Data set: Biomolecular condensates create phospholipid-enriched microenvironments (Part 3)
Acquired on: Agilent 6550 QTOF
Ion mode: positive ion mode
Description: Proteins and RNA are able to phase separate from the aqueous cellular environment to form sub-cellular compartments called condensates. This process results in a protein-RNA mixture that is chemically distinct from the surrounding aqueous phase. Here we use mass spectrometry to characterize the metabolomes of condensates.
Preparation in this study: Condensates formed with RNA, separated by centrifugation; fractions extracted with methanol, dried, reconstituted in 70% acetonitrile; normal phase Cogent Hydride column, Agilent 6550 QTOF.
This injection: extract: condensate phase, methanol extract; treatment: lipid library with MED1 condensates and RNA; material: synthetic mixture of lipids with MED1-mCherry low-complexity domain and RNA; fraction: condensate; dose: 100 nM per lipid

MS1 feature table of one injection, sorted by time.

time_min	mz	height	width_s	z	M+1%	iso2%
9.16	794.996	5.9e3	10	-	-	-
9.16	256.233	5.8e3	29	-	-	-
9.16	333.314	5.5e3	13	-	-	-
9.16	339.228	5.3e3	19	-	-	-
9.16	353.304	5.2e3	17	-	-	-
9.16	231.096	5.1e3	9	-	-	-
9.16	344.242	4.6e3	7	-	-	-
9.18	238.151	4.2e4	12	-	-	-
9.18	302.197	3.8e4	135	-	-	-
9.18	353.012	3.1e4	11	-	-	-
9.18	399.106	2.4e4	33	1	22	-
9.18	220.170	2.1e4	115	-	-	-
9.18	185.092	2.0e4	14	-	-	-
9.18	165.055	1.8e4	71	-	-	-
9.18	222.148	1.7e4	59	-	-	-
9.18	701.022	1.6e4	11	1	47	-
9.18	207.066	1.2e4	49	-	-	-
9.18	261.241	1.1e4	19	-	-	-
9.18	1047.034	1.1e4	9	1	48	53
9.18	251.128	1.0e4	24	-	-	-
9.18	139.086	1.0e4	15	-	-	-
9.18	229.179	9.9e3	42	-	-	-
9.18	240.206	7.7e3	39	-	-	-
9.18	115.122	7.3e3	19	-	-	-
9.18	344.210	7.1e3	17	-	-	-
9.18	240.163	6.5e3	18	-	-	-
9.18	193.122	6.3e3	13	-	-	-
9.18	295.262	5.9e3	15	-	-	-
9.18	137.061	5.9e3	9	-	-	-
9.18	525.021	5.3e3	4	-	-	-
9.18	175.111	5.1e3	9	-	-	-
9.19	213.185	2.1e4	101	-	-	-
9.19	253.142	1.4e4	72	-	-	-
9.19	559.520	1.3e4	12	1	47	-
9.19	299.222	1.2e4	48	-	-	-
9.19	721.006	1.0e4	11	-	-	-
9.19	185.117	8.5e3	40	-	-	-
9.19	259.158	8.4e3	14	-	-	-
9.19	263.124	7.8e3	31	-	-	-
9.19	264.241	7.3e3	16	-	-	-
9.19	141.096	6.7e3	26	-	-	-
9.19	287.186	6.2e3	12	-	-	-
9.19	193.125	5.9e3	8	-	-	-
9.19	355.231	5.4e3	9	-	-	-
9.21	197.154	1.7e4	85	-	-	-
9.21	252.171	1.7e4	13	-	-	-
9.21	289.251	1.4e4	71	-	-	-
9.21	267.195	1.4e4	67	-	-	-
9.21	125.070	1.2e4	31	-	-	-
9.21	191.105	1.1e4	48	-	-	-
9.21	328.212	1.1e4	46	-	-	-
9.21	253.179	1.0e4	41	-	-	-
9.21	285.135	7.2e3	32	-	-	-
9.21	561.533	7.0e3	10	-	-	-
9.21	329.273	7.0e3	5	-	-	-
9.21	384.256	6.8e3	29	-	-	-
9.21	207.137	6.1e3	10	-	-	-
9.21	97.074	5.0e3	10	-	-	-
9.22	749.514	4.2e4	13	2	75	-
9.22	547.519	2.7e4	11	1	45	-
9.22	150.076	2.6e4	27	-	-	-
9.22	154.086	2.4e4	85	-	-	-
9.22	313.194	2.3e4	74	-	-	-
9.22	280.191	1.2e4	65	-	-	-
9.22	145.097	1.2e4	42	-	-	-
9.22	259.197	1.0e4	26	-	-	-
9.22	249.073	9.9e3	11	-	-	-
9.22	169.088	9.8e3	43	-	-	-
9.22	102.091	8.9e3	32	-	-	-
9.22	275.236	8.6e3	14	-	-	-
9.22	147.077	8.6e3	28	-	-	-
9.22	372.996	8.0e3	12	-	-	-
9.22	505.688	8.0e3	8	-	-	-
9.22	275.255	7.8e3	14	-	-	-
9.22	573.535	7.7e3	11	-	-	-
9.22	261.221	7.4e3	19	-	-	-
9.22	197.119	7.4e3	15	-	-	-
9.22	459.269	7.1e3	24	-	-	-
9.22	316.253	6.8e3	9	-	-	-
9.22	336.330	6.6e3	7	-	-	-
9.22	272.224	6.5e3	30	-	-	-
9.22	796.991	5.5e3	7	-	-	-
9.22	356.318	5.4e3	12	-	-	-
9.22	288.219	5.2e3	5	-	-	-
9.22	593.488	5.0e3	5	-	-	-
9.22	370.334	4.8e3	9	-	-	-
9.24	122.081	3.8e4	43	-	-	-
9.24	371.000	2.1e4	15	-	-	-
9.24	114.056	2.0e4	8	-	-	-
9.24	369.242	1.4e4	68	-	-	-
9.24	719.009	1.3e4	12	-	-	-
9.24	199.135	1.1e4	47	-	-	-
9.24	313.146	8.4e3	12	-	-	-
9.24	242.177	7.4e3	15	-	-	-
9.24	337.214	7.3e3	5	-	-	-
9.24	308.300	7.3e3	35	-	-	-
9.24	305.271	7.2e3	7	-	-	-
9.24	230.142	6.0e3	18	-	-	-
9.24	301.145	5.5e3	6	-	-	-
9.24	359.291	5.5e3	5	-	-	-
9.24	61.039	5.2e3	18	-	-	-
9.24	264.158	5.2e3	5	-	-	-
9.24	249.150	4.9e3	7	-	-	-
9.24	169.122	4.8e3	12	-	-	-
9.24	292.226	4.8e3	8	-	-	-
9.26	318.300	2.9e4	10	1	35	-
9.26	72.044	2.3e4	26	-	-	-
9.26	226.189	1.6e4	21	-	-	-
9.26	262.179	1.6e4	17	-	-	-
9.26	348.187	1.4e4	43	-	-	-
9.26	239.125	1.3e4	18	-	-	-
9.26	143.117	1.2e4	30	-	-	-
9.26	264.196	7.6e3	16	-	-	-
9.26	207.100	6.4e3	5	-	-	-
9.26	328.288	6.0e3	19	-	-	-
9.26	156.076	5.9e3	14	-	-	-
9.26	394.258	5.9e3	7	-	-	-
9.26	297.205	5.8e3	8	-	-	-
9.27	531.489	3.4e4	10	1	38	-
9.27	332.184	2.3e4	41	-	-	-
9.27	245.064	2.2e4	6	-	-	-
9.27	545.504	2.1e4	9	-	-	-
9.27	533.503	1.7e4	9	1	39	-
9.27	334.173	1.6e4	40	-	-	-
9.27	262.105	1.3e4	10	-	-	-
9.27	506.022	6.7e3	7	-	-	-
9.29	173.092	4.8e4	14	-	-	-
9.29	398.218	3.8e4	6	-	-	-
9.29	416.227	2.3e4	6	-	-	-
9.29	382.223	1.9e4	5	-	-	-
9.29	332.110	1.3e4	6	-	-	-
9.29	785.541	1.2e4	6	-	-	-
9.29	317.081	9.7e3	6	-	-	-
9.31	451.216	3.6e4	6	-	-	-
9.31	261.144	1.4e4	10	-	-	-
9.32	517.473	4.0e4	11	-	-	-
9.34	784.490	3.0e4	13	-	-	-
9.36	291.266	3.0e4	111	-	-	-
9.36	505.472	2.8e4	9	-	-	-
9.37	354.012	2.6e4	6	-	-	-
9.42	510.319	2.4e4	4	-	-	-
9.46	655.124	3.4e4	9	-	-	-
9.62	370.368	4.7e4	10	-	-	-
9.67	312.326	2.9e4	10	-	-	-
9.69	238.116	2.2e4	37	-	-	-
9.70	209.118	2.5e4	44	-	-	-
9.74	323.135	3.2e4	45	-	-	-
9.75	284.295	3.1e4	10	-	-	-
9.75	793.540	2.1e4	11	-	-	-
9.79	302.197	2.7e4	47	-	-	-
9.80	358.368	1.6e4	4	-	-	-
9.84	296.206	1.7e4	10	-	-	-
9.85	159.076	3.9e4	14	-	-	-
9.85	258.279	2.1e4	9	-	-	-
9.85	529.384	1.8e4	6	-	-	-
9.87	370.091	3.4e4	11	-	-	-
9.87	246.108	3.3e4	11	-	-	-
9.87	186.087	2.7e4	8	-	-	-
9.87	350.167	1.6e4	4	-	-	-
9.89	244.206	3.3e4	15	-	-	-
9.89	247.093	2.8e4	11	-	-	-
9.89	286.274	2.1e4	7	-	-	-
9.89	328.160	1.6e4	4	-	-	-
9.90	267.103	2.1e4	8	-	-	-
9.90	316.100	1.3e4	6	-	-	-
9.94	416.373	1.7e4	5	-	-	-
9.95	191.103	3.6e4	30	-	-	-
9.95	637.134	2.2e4	7	-	-	-
9.97	368.425	3.5e4	12	-	-	-
9.99	346.021	3.8e4	10	-	-	-
9.99	228.232	2.2e4	10	-	-	-
10.00	254.175	1.7e4	6	-	-	-
10.02	237.222	2.4e4	42	-	-	-
10.05	262.180	3.6e4	12	-	-	-
10.05	214.180	3.4e4	12	-	-	-
10.05	137.096	2.4e4	9	-	-	-
10.07	219.138	1.9e4	35	-	-	-
10.10	226.180	2.8e4	10	-	-	-
10.10	185.056	2.6e4	8	-	-	-
10.12	371.049	4.0e4	8	-	-	-
10.12	226.152	3.0e4	47	-	-	-
10.12	242.284	2.7e4	10	-	-	-
10.12	312.190	2.6e4	47	-	-	-
10.12	291.130	2.4e4	9	-	-	-
10.12	138.091	2.4e4	38	-	-	-
10.12	219.099	2.1e4	11	-	-	-
10.13	198.128	2.2e4	5	-	-	-
10.15	257.933	2.6e4	18	-	-	-
10.17	369.240	3.9e4	23	-	-	-
10.17	368.254	2.9e4	31	-	-	-
10.17	222.115	2.4e4	35	-	-	-
10.18	282.207	4.8e4	9	1	30	-
10.18	383.254	4.6e4	24	-	-	-
10.18	181.169	1.7e4	8	-	-	-
10.20	139.087	2.2e4	7	-	-	-
10.22	636.460	2.2e4	8	-	-	-
10.22	185.092	2.0e4	7	-	-	-
10.23	365.167	4.9e4	33	-	-	-
10.23	622.365	4.4e4	9	-	-	-
10.23	212.118	4.2e4	9	-	-	-
